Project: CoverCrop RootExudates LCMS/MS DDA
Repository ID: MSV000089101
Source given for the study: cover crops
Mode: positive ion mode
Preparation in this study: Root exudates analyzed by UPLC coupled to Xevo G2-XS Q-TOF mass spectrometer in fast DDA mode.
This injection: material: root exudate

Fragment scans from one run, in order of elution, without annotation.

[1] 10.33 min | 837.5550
peak_mz: 161.139 349.056 604.996 624.017 725.467 727.302 780.368 792.341 802.257 837.554
RelativeIntensity: 2.4 2.9 6.5 1.9 1.8 3.1 2.1 2.3 2.3 100.0

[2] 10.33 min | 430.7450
peak_mz: 112.995 129.050 160.083 203.009 213.181 326.975 349.797 386.258 390.172 390.270
RelativeIntensity: 49.1 77.2 52.6 100.0 96.5 59.6 49.1 50.8 63.1 52.6

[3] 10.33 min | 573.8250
peak_mz: 159.126 249.153 297.252 373.278 387.194 397.998 476.243 508.739 537.318 562.714
RelativeIntensity: 71.1 81.6 63.2 52.6 81.6 57.9 100.0 57.9 63.2 63.2

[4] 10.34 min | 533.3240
peak_mz: 179.141 243.158 252.118 372.840 380.000 411.949 462.780 466.318 473.218 493.078
RelativeIntensity: 45.2 37.0 35.6 100.0 32.9 34.2 45.2 41.1 41.1 89.1

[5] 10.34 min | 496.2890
peak_mz: 71.091 114.059 120.082 179.157 193.058 197.204 235.054 320.710 336.169 390.850
RelativeIntensity: 51.2 72.1 55.8 76.7 53.5 79.0 48.8 48.8 53.5 100.0

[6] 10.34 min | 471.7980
peak_mz: 82.055 159.124 196.100 212.861 333.146 349.156 353.189 438.286 438.792 456.785
RelativeIntensity: 63.2 100.0 55.9 55.9 50.0 54.4 61.8 91.2 60.3 82.4

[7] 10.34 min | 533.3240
peak_mz: 202.174 207.066 241.247 255.045 255.087 321.180 374.175 399.187 497.362 504.314
RelativeIntensity: 75.0 56.8 61.4 68.2 100.0 61.4 79.6 72.7 90.9 70.4

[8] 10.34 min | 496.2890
peak_mz: 133.086 141.073 156.057 231.188 335.127 335.139 340.112 394.242 428.002 455.236
RelativeIntensity: 66.2 36.5 39.2 54.1 38.4 100.0 41.9 56.8 39.2 44.6

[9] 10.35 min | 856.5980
peak_mz: 160.071 457.193 479.264 638.069 643.951 662.989 734.964 799.451 840.913 856.599
RelativeIntensity: 1.9 3.4 5.0 3.0 2.2 2.7 2.1 2.2 2.0 100.0

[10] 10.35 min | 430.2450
peak_mz: 120.061 149.105 263.163 311.291 323.265 333.043 344.223 344.292 351.128 412.290
RelativeIntensity: 100.0 72.1 72.1 86.0 48.8 58.1 72.1 65.1 53.5 69.8

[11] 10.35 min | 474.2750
peak_mz: 73.029 161.077 184.893 184.949 319.196 372.161 372.232 415.247 417.273 433.299
RelativeIntensity: 81.8 47.2 38.2 56.4 43.6 40.0 43.6 50.9 100.0 81.8

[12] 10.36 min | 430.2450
peak_mz: 135.039 140.030 156.985 177.064 177.135 223.139 230.087 262.141 311.291 333.990
RelativeIntensity: 76.0 58.0 48.0 70.0 90.1 68.0 70.0 58.0 100.0 50.0

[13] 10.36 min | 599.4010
peak_mz: 170.078 189.073 201.097 244.084 295.022 396.994 398.167 411.223 426.080 491.079
RelativeIntensity: 48.1 48.1 100.0 57.7 46.1 42.3 46.1 46.1 53.8 44.2

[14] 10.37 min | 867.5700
peak_mz: 117.061 209.127 311.788 552.596 699.355 809.330 810.922 838.952 852.859 867.568
RelativeIntensity: 1.6 1.9 1.9 1.5 2.1 2.1 1.7 2.6 1.8 100.0

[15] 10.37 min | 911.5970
peak_mz: 331.247 341.210 635.313 670.300 788.927 820.179 829.078 872.220 874.949 911.595
RelativeIntensity: 2.8 3.1 4.3 3.1 5.1 3.3 4.2 2.6 3.2 100.0

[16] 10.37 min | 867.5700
peak_mz: 207.130 307.179 437.119 562.913 712.851 741.388 780.081 801.439 851.374 867.568
RelativeIntensity: 1.8 1.1 1.2 1.2 1.0 2.3 1.4 1.6 1.2 100.0

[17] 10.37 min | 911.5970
peak_mz: 191.076 324.745 375.201 759.761 822.137 825.920 853.044 872.411 875.432 911.591
RelativeIntensity: 2.3 3.8 3.0 2.8 2.9 2.7 3.6 2.9 2.6 100.0

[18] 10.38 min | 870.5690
peak_mz: 277.186 313.086 387.139 409.314 420.238 594.962 650.218 831.067 831.354 870.562
RelativeIntensity: 3.5 3.3 3.3 3.9 15.2 4.9 4.9 6.0 3.9 100.0

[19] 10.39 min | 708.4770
peak_mz: 89.064 98.101 175.148 231.208 270.086 277.141 291.162 322.239 587.213 645.442
RelativeIntensity: 48.0 92.0 74.0 76.0 52.0 52.0 78.1 56.0 52.0 100.0

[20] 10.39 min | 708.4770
peak_mz: 230.047 251.244 367.196 377.108 431.004 445.824 472.233 475.251 645.390 652.253
RelativeIntensity: 47.0 52.9 52.9 100.0 51.0 64.7 51.0 54.9 66.7 58.8

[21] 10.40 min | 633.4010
peak_mz: 69.072 119.051 166.094 291.153 305.097 466.245 513.243 555.106 574.366 575.407
RelativeIntensity: 40.9 40.9 100.0 83.1 36.6 38.0 78.9 64.8 46.5 69.4

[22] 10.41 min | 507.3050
peak_mz: 163.814 202.133 218.922 298.278 380.744 385.108 408.291 425.178 463.315 507.300
RelativeIntensity: 16.2 18.7 21.3 19.4 16.2 16.2 21.3 18.1 17.4 100.0

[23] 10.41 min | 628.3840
peak_mz: 191.148 205.112 246.041 271.266 346.199 499.278 546.293 581.834 592.883 628.383
RelativeIntensity: 12.6 12.6 22.2 13.1 18.7 14.8 23.5 27.4 19.6 100.0

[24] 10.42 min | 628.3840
peak_mz: 103.042 143.120 292.942 367.234 409.152 493.715 520.240 586.820 589.214 600.367
RelativeIntensity: 68.3 44.5 39.7 84.1 39.7 68.3 42.9 71.4 100.0 41.3

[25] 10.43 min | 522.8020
peak_mz: 95.089 180.066 239.033 281.134 354.054 383.749 402.183 441.187 445.144 481.176
RelativeIntensity: 26.6 27.5 40.4 27.5 30.3 30.3 24.8 28.5 27.5 100.0

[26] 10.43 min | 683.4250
peak_mz: 127.074 186.073 338.950 460.814 548.242 552.885 643.287 652.863 666.566 683.434
RelativeIntensity: 5.4 5.6 5.4 5.4 11.4 5.4 5.4 5.6 5.4 100.0

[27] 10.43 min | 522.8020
peak_mz: 121.107 175.142 224.074 254.730 283.097 337.030 369.142 411.218 442.154 482.294
RelativeIntensity: 65.2 63.1 52.2 97.9 56.5 89.1 52.2 95.6 56.5 100.0

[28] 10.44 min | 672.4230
peak_mz: 147.063 164.992 249.138 371.240 425.227 512.888 543.209 574.210 581.039 587.278
RelativeIntensity: 34.2 100.0 28.8 38.3 53.4 32.9 32.9 43.8 31.5 28.8

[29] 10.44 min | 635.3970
peak_mz: 89.063 123.951 415.179 423.179 425.201 431.218 436.194 479.365 512.652 549.095
RelativeIntensity: 62.0 100.0 40.0 42.0 66.0 46.0 40.0 40.0 48.0 42.0

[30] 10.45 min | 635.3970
peak_mz: 162.112 297.192 374.214 381.169 505.559 553.179 568.405 577.982 590.568 602.298
RelativeIntensity: 34.3 38.8 64.2 34.3 40.3 35.8 38.8 100.0 85.1 95.6

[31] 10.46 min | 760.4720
peak_mz: 150.074 357.088 403.041 494.280 514.200 593.291 636.962 637.960 702.428 731.464
RelativeIntensity: 59.0 56.4 76.9 89.7 61.5 71.8 69.2 66.7 87.2 100.0

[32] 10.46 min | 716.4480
peak_mz: 123.030 195.011 279.154 329.051 370.246 377.167 397.201 590.815 599.895 716.455
RelativeIntensity: 11.3 7.8 7.8 5.4 12.3 5.4 8.9 6.5 17.5 100.0

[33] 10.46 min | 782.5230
peak_mz: 329.176 378.217 527.291 617.715 630.825 677.885 695.266 761.670 778.047 782.520
RelativeIntensity: 4.0 7.0 8.3 7.2 4.5 4.7 6.5 3.8 4.7 100.0

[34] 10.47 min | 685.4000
peak_mz: 117.093 131.072 133.091 309.203 361.248 461.154 599.373 613.933 667.375 668.571
RelativeIntensity: 39.5 25.0 100.0 39.5 44.7 32.3 92.6 28.1 28.1 29.1

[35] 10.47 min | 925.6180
peak_mz: 245.147 491.236 525.238 565.398 607.900 710.072 814.340 827.569 884.956 925.606
RelativeIntensity: 3.9 2.3 3.2 2.2 2.1 4.9 2.6 2.2 3.6 100.0

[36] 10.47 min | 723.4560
peak_mz: 131.068 348.233 392.217 466.190 471.185 508.205 527.181 677.426 688.061 723.451
RelativeIntensity: 10.3 25.4 9.3 10.3 13.7 17.6 9.3 15.6 12.2 100.0

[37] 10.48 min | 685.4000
peak_mz: 87.042 109.103 184.178 195.135 239.169 341.272 342.040 387.015 441.954 509.325
RelativeIntensity: 46.0 46.0 39.1 36.8 32.2 39.1 100.0 51.7 28.7 31.0

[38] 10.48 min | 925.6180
peak_mz: 181.905 485.336 523.247 659.194 755.447 817.792 881.143 890.433 895.306 925.607
RelativeIntensity: 1.9 1.9 2.4 2.3 5.5 3.2 4.3 2.0 2.3 100.0

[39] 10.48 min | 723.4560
peak_mz: 83.084 277.216 291.234 368.213 398.192 483.211 506.258 591.395 623.908 723.466
RelativeIntensity: 3.5 3.7 4.2 6.3 3.5 5.2 8.0 4.3 3.7 100.0

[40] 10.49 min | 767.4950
peak_mz: 496.132 497.223 517.695 663.452 680.373 693.173 701.724 721.399 751.341 767.495
RelativeIntensity: 8.8 7.8 4.8 4.7 4.0 6.2 5.0 5.3 4.4 100.0

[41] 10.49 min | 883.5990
peak_mz: 457.080 531.260 605.295 660.948 707.045 749.094 789.011 843.310 858.473 883.603
RelativeIntensity: 4.8 14.7 4.6 5.2 5.4 4.8 5.0 4.8 4.8 100.0

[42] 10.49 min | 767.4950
peak_mz: 171.116 290.155 324.233 343.146 522.284 685.407 708.506 726.996 751.234 767.490
RelativeIntensity: 8.8 23.9 12.7 7.7 6.4 8.0 14.3 7.4 11.7 100.0

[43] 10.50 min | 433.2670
peak_mz: 59.028 125.132 155.075 164.938 262.090 351.243 376.317 393.162 393.261 393.329
RelativeIntensity: 77.1 52.9 65.7 54.3 100.0 47.1 47.1 47.1 47.1 57.1

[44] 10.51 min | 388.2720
peak_mz: 159.076 192.086 245.102 255.102 259.049 274.225 329.289 347.214 347.269 348.149
RelativeIntensity: 32.2 32.2 40.3 35.5 58.0 38.7 38.7 43.6 100.0 46.8

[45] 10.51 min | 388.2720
peak_mz: 144.969 190.090 254.151 265.151 266.056 289.109 347.219 348.244 369.159 371.274
RelativeIntensity: 100.0 45.5 38.2 54.5 38.2 69.1 81.8 41.8 54.5 65.4

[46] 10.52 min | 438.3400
peak_mz: 133.082 133.089 226.122 231.894 235.174 239.153 280.133 294.249 335.125 357.153
RelativeIntensity: 100.0 59.9 49.7 35.6 36.4 91.3 25.2 25.2 49.0 30.4

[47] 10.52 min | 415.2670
peak_mz: 83.086 86.061 109.058 119.050 121.091 207.066 288.222 328.190 351.198 397.200
RelativeIntensity: 83.3 85.7 57.1 100.0 76.2 57.1 52.4 80.9 50.0 52.4

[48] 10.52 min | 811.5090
peak_mz: 305.245 447.450 450.178 666.358 697.268 737.314 792.737 794.386 802.947 811.514
RelativeIntensity: 4.0 4.3 4.0 4.8 4.2 5.0 5.8 4.5 7.3 100.0

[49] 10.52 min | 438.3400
peak_mz: 71.092 89.066 119.140 133.089 207.117 210.004 239.164 271.118 338.252 357.141
RelativeIntensity: 67.3 100.0 33.7 92.1 39.8 28.6 43.7 32.7 44.9 35.7

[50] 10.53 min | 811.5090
peak_mz: 158.988 249.145 439.856 450.223 506.276 638.850 705.780 723.214 731.804 811.512
RelativeIntensity: 7.8 7.8 10.7 6.3 6.0 6.0 8.4 6.9 6.9 100.0

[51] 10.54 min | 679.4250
peak_mz: 127.079 184.083 351.215 377.116 460.872 472.716 594.248 634.258 670.397 679.435
RelativeIntensity: 1.7 2.5 2.2 1.5 1.4 2.2 2.2 1.6 1.7 100.0

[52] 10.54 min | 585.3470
peak_mz: 89.059 228.937 244.099 268.165 280.999 385.187 389.836 417.352 463.140 525.238
RelativeIntensity: 35.7 30.0 30.0 35.7 100.0 37.1 34.3 32.9 34.3 38.6

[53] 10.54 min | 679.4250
peak_mz: 273.186 375.053 417.118 451.087 461.174 463.204 589.342 593.399 621.336 670.426
RelativeIntensity: 48.1 32.5 49.4 33.8 31.2 41.6 70.2 32.5 100.0 45.5

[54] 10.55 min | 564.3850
peak_mz: 123.090 195.105 283.165 361.062 390.155 405.207 424.774 518.362 523.248 533.218
RelativeIntensity: 77.6 44.9 63.3 40.8 100.0 55.1 47.0 40.8 40.8 67.3

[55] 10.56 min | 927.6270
peak_mz: 319.226 481.443 571.339 575.700 605.418 615.402 651.341 790.786 804.949 927.627
RelativeIntensity: 3.9 7.7 3.3 3.5 3.5 6.2 4.0 4.7 4.6 100.0

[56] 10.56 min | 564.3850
peak_mz: 276.149 369.156 400.192 412.125 422.962 441.795 442.797 449.995 520.295 553.653
RelativeIntensity: 68.3 58.5 63.4 68.3 80.5 100.0 78.0 97.6 85.4 68.3

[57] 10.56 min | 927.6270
peak_mz: 583.761 651.061 768.869 790.340 824.833 831.490 874.391 884.437 884.523 927.618
RelativeIntensity: 4.0 4.6 4.8 6.9 4.4 5.0 4.0 4.8 4.6 100.0

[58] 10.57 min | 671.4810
peak_mz: 89.059 117.091 133.088 169.201 177.109 177.119 191.118 257.246 605.415 635.326
RelativeIntensity: 37.8 7.6 100.0 7.5 21.7 12.8 8.8 17.0 11.5 7.8

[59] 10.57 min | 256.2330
peak_mz: 88.076 102.089 116.114 130.130 140.051 165.091 211.049 212.102 229.111 229.234
RelativeIntensity: 48.2 64.3 35.7 83.9 39.3 37.5 100.0 42.8 46.4 37.5

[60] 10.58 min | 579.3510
peak_mz: 113.131 141.919 145.010 191.086 278.774 281.174 301.069 341.218 364.956 539.296
RelativeIntensity: 88.1 83.3 57.2 90.5 73.8 100.0 88.1 57.2 61.9 85.7
